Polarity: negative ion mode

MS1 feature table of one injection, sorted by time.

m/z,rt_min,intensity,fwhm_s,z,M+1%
101.937,0.36,5.1e0,4,-,-
112.986,0.37,2.0e0,6,-,-
103.923,0.38,1.2e1,7,-,-
174.877,0.38,6.5e0,4,-,-
118.992,0.39,1.2e1,10,-,-
100.934,0.39,3.8e0,10,-,-
182.891,0.40,4.1e0,4,-,-
115.918,0.40,3.0e0,6,-,-
162.987,0.41,1.3e1,6,-,-
146.901,0.41,4.1e0,4,-,-
164.918,0.41,3.0e0,5,-,-
303.844,0.42,2.0e0,5,-,-
144.895,0.43,2.0e0,4,-,-
159.896,0.44,6.1e0,4,-,-
344.854,0.44,4.1e0,3,-,-
178.851,0.46,6.1e0,4,-,-
532.691,0.46,2.0e0,5,-,-
342.821,0.46,2.0e0,5,-,-
501.754,0.47,2.0e0,7,-,-
146.938,0.47,1.5e1,5,-,-
195.915,0.48,4.1e0,5,-,-
190.932,0.50,2.0e1,13,-,-
156.906,0.51,9.1e0,3,-,-
194.904,0.51,3.0e0,4,-,-
116.932,0.52,1.1e1,5,-,-
158.896,0.52,4.1e0,7,-,-
183.016,0.53,2.2e1,5,-,-
118.994,0.53,7.1e0,3,-,-
219.885,0.53,4.1e0,4,-,-
105.936,0.54,4.1e0,5,-,-
134.867,0.55,6.1e0,6,-,-
307.862,0.56,9.0e0,5,-,-
218.866,0.57,7.1e0,4,-,-
150.919,0.57,6.1e0,7,-,-
128.932,0.57,5.1e0,12,-,-
148.904,0.58,6.1e0,4,-,-
180.897,0.58,5.1e0,6,-,-
162.984,0.58,1.5e1,5,-,-
146.938,0.59,1.9e1,6,-,-
134.986,0.60,1.5e1,7,-,-
